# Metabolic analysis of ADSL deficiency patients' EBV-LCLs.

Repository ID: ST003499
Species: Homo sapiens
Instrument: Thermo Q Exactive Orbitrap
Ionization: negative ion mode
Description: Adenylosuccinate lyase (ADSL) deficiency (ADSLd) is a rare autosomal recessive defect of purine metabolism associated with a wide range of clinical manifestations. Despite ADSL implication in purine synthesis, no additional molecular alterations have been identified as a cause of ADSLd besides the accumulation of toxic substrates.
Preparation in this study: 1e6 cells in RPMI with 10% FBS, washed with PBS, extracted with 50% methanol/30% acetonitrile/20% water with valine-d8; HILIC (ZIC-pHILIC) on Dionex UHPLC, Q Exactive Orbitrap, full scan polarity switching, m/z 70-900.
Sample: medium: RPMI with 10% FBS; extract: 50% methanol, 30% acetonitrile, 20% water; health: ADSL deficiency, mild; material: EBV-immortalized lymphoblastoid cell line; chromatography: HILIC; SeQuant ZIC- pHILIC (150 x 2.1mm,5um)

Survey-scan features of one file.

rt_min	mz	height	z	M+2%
9.25	396.019	9.7e4	-	-
9.25	624.068	8.1e4	-	-
9.25	771.064	7.7e4	-	-
9.25	94.984	6.5e4	-	-
9.25	165.996	6.3e4	-	-
9.27	73.030	5.4e5	-	-
9.27	543.016	2.3e5	-	-
9.27	106.981	9.2e4	-	-
9.27	815.028	6.4e4	-	-
9.27	336.099	6.1e4	-	-
9.27	111.947	5.9e4	-	-
9.29	125.004	3.4e5	-	-
9.29	564.998	2.1e5	-	-
9.29	124.024	2.0e5	-	-
9.29	215.093	1.2e5	-	-
9.29	197.976	1.1e5	-	-
9.29	668.032	9.8e4	-	-
9.29	124.025	9.6e4	-	-
9.29	244.119	9.1e4	-	-
9.29	793.046	7.9e4	-	-
9.29	219.161	5.2e4	-	-
9.29	419.997	5.1e4	-	-
9.29	227.056	4.8e4	-	-
9.31	418.001	3.0e5	-	-
9.31	144.067	1.1e5	-	-
9.31	145.062	9.2e4	-	-
9.31	219.208	6.3e4	-	-
9.31	311.114	5.1e4	-	-
9.31	837.011	4.8e4	-	-
9.31	193.087	4.6e4	-	-
9.33	310.997	2.8e5	-	-
9.33	273.000	2.5e5	-	-
9.33	123.995	2.5e5	-	-
9.33	229.972	1.7e5	-	-
9.33	153.056	5.5e4	-	-
9.33	604.990	5.0e4	-	-
9.33	273.008	4.6e4	-	-
9.33	172.024	4.4e4	-	-
9.35	304.071	4.9e5	-	-
9.35	375.950	4.2e5	-	-
9.35	125.900	2.6e5	-	-
9.35	247.982	1.5e5	-	-
9.35	523.965	8.4e4	-	-
9.35	247.119	4.5e4	-	-
9.37	194.049	9.6e4	-	-
9.37	436.114	9.5e4	-	-
9.37	207.830	7.2e4	-	-
9.37	219.142	6.4e4	-	-
9.37	266.741	5.4e4	-	-
9.37	299.114	4.4e4	-	-
9.39	88.040	4.1e5	-	-
9.39	208.985	3.4e5	-	-
9.39	194.082	1.2e5	-	-
9.39	149.061	8.7e4	-	-
9.39	416.961	7.7e4	-	-
9.39	114.936	6.6e4	-	-
9.39	166.040	5.0e4	-	-
9.41	335.936	1.0e5	-	-
9.41	321.050	9.2e4	-	-
9.41	134.866	7.4e4	-	-
9.41	105.019	4.5e4	-	-
9.41	219.190	4.4e4	-	-
9.43	180.067	7.2e4	-	-
9.43	383.013	5.7e4	-	-
9.43	252.169	5.0e4	-	-
9.43	283.119	4.8e4	-	-
9.46	277.048	3.5e5	-	-
9.46	125.900	3.0e5	-	-
9.46	317.040	8.5e4	-	-
9.46	213.150	4.9e4	-	-
9.48	124.122	2.6e5	-	-
9.48	253.108	5.8e4	-	-
9.48	221.067	5.7e4	-	-
9.48	444.199	5.3e4	-	-
9.48	189.088	5.0e4	-	-
9.48	161.057	5.0e4	-	-
9.48	281.140	4.6e4	-	-
9.50	226.039	9.5e4	-	-
9.50	199.098	8.8e4	-	-
9.50	114.936	7.6e4	-	-
9.50	92.996	7.4e4	-	-
9.50	258.982	6.5e4	-	-
9.50	168.028	4.9e4	-	-
9.52	170.043	5.8e5	-	-
9.52	310.115	5.7e5	-	-
9.52	261.109	1.6e5	-	-
9.52	119.976	1.4e5	-	-
9.52	242.052	1.3e5	-	-
9.52	124.040	1.2e5	-	-
9.52	215.033	1.1e5	-	-
9.52	131.048	7.8e4	-	-
9.52	116.960	7.3e4	-	-
9.52	381.994	6.5e4	-	-
9.52	172.993	6.1e4	-	-
9.52	233.103	4.5e4	-	-
9.52	351.142	4.5e4	-	-
9.54	283.091	5.3e5	1	-
9.54	214.033	2.3e5	-	-
9.54	215.029	1.5e5	-	-
9.54	254.026	1.2e5	-	-
9.54	276.008	1.2e5	-	-
9.54	158.046	9.6e4	-	-
9.54	207.087	6.3e4	-	-
9.54	126.056	6.2e4	-	-
9.54	306.013	6.0e4	-	-
9.54	277.145	5.5e4	-	-
9.54	349.163	5.3e4	-	-
9.54	209.082	5.2e4	-	-
9.56	341.980	1.1e5	-	-
9.56	192.026	9.0e4	-	-
9.56	305.016	8.2e4	-	-
9.56	260.980	6.8e4	-	-
9.56	190.010	5.8e4	-	-
9.56	99.082	5.3e4	-	-
9.56	282.252	5.0e4	-	-
9.56	154.037	4.8e4	-	-
9.58	243.088	1.1e5	-	-
9.58	227.093	9.7e4	-	-
9.58	94.978	7.3e4	-	-
9.58	231.099	6.3e4	-	-
9.58	194.059	6.1e4	-	-
9.58	190.072	4.9e4	-	-
9.58	330.171	4.4e4	-	-
9.60	156.067	1.9e5	-	-
9.60	199.007	1.3e5	-	-
9.60	155.947	8.3e4	-	-
9.60	92.026	6.4e4	-	-
9.60	87.020	5.1e4	-	-
9.60	267.160	5.1e4	-	-
9.62	164.035	2.7e5	-	-
9.62	181.072	1.1e5	-	-
9.62	245.126	9.7e4	-	-
9.62	239.077	8.9e4	-	-
9.62	283.103	7.4e4	-	-
9.62	140.986	6.2e4	-	-
9.62	218.067	5.8e4	-	-
9.62	220.083	5.8e4	-	-
9.62	247.083	5.7e4	-	-
9.62	269.140	5.1e4	-	-
9.62	141.019	4.5e4	-	-
9.64	76.970	4.1e5	-	-
9.64	174.955	3.0e5	-	-
9.64	262.006	2.9e5	-	-
9.64	235.954	2.6e5	-	-
9.64	229.072	1.5e5	-	-
9.64	208.935	1.1e5	-	-
9.64	149.046	1.0e5	-	-
9.64	177.040	8.0e4	-	-
9.64	103.015	7.6e4	-	-
9.64	205.072	7.3e4	-	-
9.64	183.066	6.5e4	-	-
9.64	229.083	6.3e4	-	-
9.64	329.125	5.7e4	-	-
9.64	463.195	5.5e4	-	-
9.64	127.015	5.3e4	-	-
9.64	184.028	5.2e4	-	-
9.64	273.098	5.2e4	-	-
9.64	139.007	4.6e4	-	-
9.64	240.088	4.6e4	-	-
9.67	103.999	5.4e5	-	-
9.67	147.030	5.3e5	-	-
9.67	173.957	4.9e5	1	-
9.67	188.939	1.6e5	-	-
9.67	201.077	1.4e5	-	-
9.67	242.104	1.4e5	-	-
9.67	234.922	8.8e4	-	-
9.67	288.121	8.5e4	-	-
9.67	241.081	8.0e4	-	-
9.67	112.052	7.9e4	-	-
9.67	275.054	6.6e4	-	-
9.67	269.103	6.0e4	-	-
9.67	202.072	5.8e4	-	-
9.67	241.108	5.7e4	-	-
9.67	312.915	5.6e4	-	-
9.67	271.119	5.5e4	-	-
9.67	374.095	5.0e4	-	-
9.67	290.030	4.9e4	-	-
9.67	297.244	4.5e4	-	-
9.69	232.925	6.2e5	-	-
9.69	162.960	3.9e5	-	-
9.69	152.044	2.5e5	-	-
9.69	162.077	1.6e5	-	-
9.69	192.037	1.2e5	-	-
9.69	258.009	1.2e5	-	-
9.69	302.073	1.2e5	-	-
9.69	233.924	1.1e5	-	-
9.69	250.037	1.0e5	-	-
9.69	137.036	1.0e5	-	-
9.69	313.932	1.0e5	-	-
9.69	298.001	6.4e4	-	-
9.69	312.012	6.3e4	-	-
9.69	411.090	6.2e4	-	-
9.69	123.045	5.8e4	-	-
9.69	268.925	5.3e4	-	-
9.69	214.045	5.2e4	-	-
9.69	88.038	4.9e4	-	-
9.69	112.999	4.7e4	-	-
9.69	311.114	4.5e4	-	-
9.71	95.980	5.4e5	-	-
9.71	146.966	1.4e5	-	-
9.71	94.993	8.5e4	-	-
9.71	283.079	7.9e4	-	-
9.71	310.903	7.6e4	-	-
9.73	125.900	3.1e5	-	-
9.73	197.022	7.7e4	-	-
9.73	239.040	7.7e4	-	-
9.73	211.061	5.2e4	-	-
9.73	158.851	4.6e4	-	-
9.73	219.088	4.5e4	-	-
9.75	400.868	5.3e4	-	-
9.75	160.949	4.4e4	-	-
9.77	228.932	3.0e5	-	-
9.77	328.028	8.7e4	-	-
9.77	94.984	7.9e4	-	-
9.79	171.006	5.2e5	-	-
9.79	76.970	4.1e5	-	-
9.79	176.044	1.5e5	-	-
9.79	256.096	1.0e5	-	-
9.79	262.145	7.5e4	-	-
9.79	343.064	6.1e4	-	-
9.79	134.973	4.9e4	-	-
9.81	572.081	4.0e5	1	-
9.81	285.537	7.5e4	-	-
9.81	241.012	7.0e4	-	-
9.81	117.929	6.9e4	-	-
9.81	226.049	4.6e4	-	-
9.83	156.943	1.4e5	-	-
9.83	348.097	8.0e4	-	-
9.83	154.051	5.1e4	-	-
9.83	252.169	4.6e4	-	-
9.86	159.066	2.2e5	-	-
9.86	84.991	6.8e4	-	-
9.86	216.088	4.4e4	-	-
9.88	359.934	8.1e4	-	-
9.88	420.119	5.5e4	-	-
9.88	213.977	5.3e4	-	-
9.88	257.103	5.2e4	-	-
9.90	140.919	1.5e5	-	-
9.90	359.956	1.5e5	-	-
9.90	192.990	1.3e5	-	-
9.90	272.884	1.1e5	-	-
9.90	285.064	1.1e5	-	-
9.90	231.987	9.8e4	-	-
9.90	283.974	9.2e4	-	-
9.90	282.977	7.7e4	-	-
9.90	331.072	7.4e4	-	-
9.90	155.059	4.8e4	-	-
9.92	239.014	2.6e5	-	-
9.92	148.005	2.4e5	-	-
9.92	319.941	1.4e5	-	-
9.92	252.884	1.4e5	-	-
9.92	140.978	9.9e4	-	-
9.92	219.167	8.4e4	-	-
9.92	344.979	7.5e4	-	-
9.92	329.103	7.5e4	-	-
9.92	249.109	6.8e4	-	-
9.92	220.767	5.9e4	-	-
9.92	288.076	5.5e4	-	-
9.92	200.986	5.2e4	-	-
9.92	262.908	4.9e4	-	-
9.92	203.093	4.6e4	-	-
9.92	283.119	4.4e4	-	-
9.94	253.970	2.1e5	-	-
9.94	191.995	1.1e5	-	-
9.94	206.950	1.0e5	-	-
9.94	279.007	5.7e4	-	-
9.94	297.135	5.6e4	-	-
9.94	136.040	5.2e4	-	-
9.94	127.015	5.2e4	-	-
9.94	209.082	4.7e4	-	-
9.96	254.882	1.4e5	-	-
9.96	294.904	1.0e5	-	-
9.96	334.897	9.5e4	-	-
9.96	222.915	7.9e4	-	-
9.96	425.906	7.3e4	-	-
9.98	125.900	3.0e5	-	-
9.98	193.035	1.8e5	-	-
9.98	166.957	1.4e5	-	-
9.98	151.076	4.7e4	-	-
9.98	256.086	4.5e4	-	-
10.00	95.980	5.8e5	-	-
10.00	114.936	7.7e4	-	-
10.00	298.047	6.2e4	-	-
10.00	219.088	5.1e4	-	-
10.02	90.971	5.7e5	-	-
10.02	122.968	1.4e5	-	-
10.02	89.044	6.1e4	-	-
10.02	139.077	5.5e4	-	-
10.04	184.968	2.8e5	-	-
10.04	195.906	1.6e5	-	-
10.04	276.064	1.2e5	-	-
10.06	313.001	1.1e5	-	-
10.06	378.973	9.2e4	-	-
10.06	172.062	6.7e4	-	-
10.06	325.126	6.2e4	-	-
10.09	168.043	5.4e5	-	-
10.09	125.900	2.5e5	-	-
10.09	273.008	2.3e5	-	-
10.09	397.070	1.1e5	-	-
10.09	397.005	9.9e4	-	-
10.09	139.040	5.9e4	-	-
10.09	99.020	5.4e4	-	-
10.09	251.026	4.4e4	-	-
10.11	207.036	5.1e5	-	-
10.11	230.040	2.6e5	-	-
10.11	357.078	2.0e5	-	-
10.11	205.832	1.6e5	-	-
10.11	366.152	1.1e5	-	-
10.11	321.024	9.7e4	-	-
10.11	322.114	9.5e4	-	-
10.11	334.106	6.4e4	-	-
10.11	201.113	4.4e4	-	-
10.13	147.030	6.1e5	-	-
10.13	239.077	1.8e5	-	-
10.13	145.078	1.7e5	-	-
10.13	320.027	1.6e5	-	-
10.13	503.147	1.3e5	1	-
10.13	145.031	5.3e4	-	-
10.15	73.030	4.7e5	-	-
10.15	385.147	4.7e5	1	-
10.15	335.095	4.4e5	-	-
10.15	817.268	1.0e5	-	-
10.15	254.698	6.6e4	-	-
10.15	269.212	6.0e4	-	-
10.17	125.900	3.4e5	-	-
10.17	145.039	1.1e5	-	-
10.17	183.018	7.2e4	-	-
10.17	332.004	7.1e4	-	-
10.19	201.019	3.1e5	-	-
10.19	649.217	2.8e5	1	-
10.19	808.120	2.0e5	1	-
10.19	110.025	1.2e5	-	-
10.19	404.057	1.0e5	-	-
10.19	524.201	7.8e4	-	-
10.19	329.087	7.3e4	-	-
10.21	125.036	4.6e5	-	-
10.21	403.556	4.2e5	-	-
10.21	356.150	2.7e5	-	-
10.21	107.025	2.2e5	-	-
10.21	265.021	1.6e5	-	-
10.21	97.041	1.6e5	-	-
10.21	329.078	1.3e5	-	-
10.21	243.039	1.2e5	-	-
10.21	433.072	1.0e5	-	-
10.21	803.252	9.7e4	-	-
10.21	329.125	8.2e4	-	-
10.21	211.098	7.7e4	-	-
10.21	692.253	6.8e4	-	-
10.21	643.200	6.5e4	-	-
10.21	213.049	6.3e4	-	-
10.23	229.044	5.6e5	-	-
10.23	103.999	5.5e5	-	-
10.23	131.041	1.3e5	-	-
10.23	144.078	1.1e5	-	-
10.23	371.131	1.1e5	-	-
10.25	82.030	1.2e5	-	-
10.25	115.921	1.1e5	-	-
10.25	97.030	9.5e4	-	-
10.27	145.044	4.7e5	-	-
10.27	145.054	4.0e5	-	-
10.27	467.149	3.9e5	1	-
10.27	145.071	3.0e5	-	-
10.27	95.025	2.8e5	-	-
10.27	635.200	2.1e5	-	-
10.27	132.043	2.0e5	-	-
10.27	145.075	1.8e5	-	-
10.27	109.041	1.5e5	-	-
10.27	215.029	1.3e5	-	-
10.27	263.100	1.2e5	-	-
10.27	169.066	1.1e5	-	-
10.27	172.024	6.6e4	-	-
10.29	453.133	1.7e5	-	-
10.29	621.185	1.2e5	-	-
10.31	129.056	5.2e5	-	-
10.31	111.020	4.3e5	-	-
10.31	145.051	2.6e5	-	-
10.31	187.004	9.5e4	-	-
10.31	487.179	5.9e4	-	-
10.31	99.082	5.5e4	-	-
10.33	321.080	2.1e5	-	-
10.33	342.134	1.0e5	-	-
10.33	131.054	8.9e4	-	-
10.33	489.131	8.0e4	-	-
10.33	143.046	5.2e4	-	-
10.36	131.054	6.5e4	-	-
10.36	207.087	5.4e4	-	-
10.38	305.012	6.3e5	1	8
10.38	343.062	1.2e5	-	-
10.38	131.071	1.0e5	-	-
10.38	83.036	9.2e4	-	-
10.38	249.055	9.2e4	-	-
10.38	225.077	6.3e4	-	-
10.38	397.005	6.3e4	-	-
10.38	315.058	6.0e4	-	-
10.38	307.064	4.9e4	-	-
10.38	167.035	4.5e4	-	-
10.40	273.008	2.0e5	-	-
10.40	193.021	2.0e5	-	-
10.40	258.993	1.6e5	-	-
10.40	216.024	1.6e5	-	-
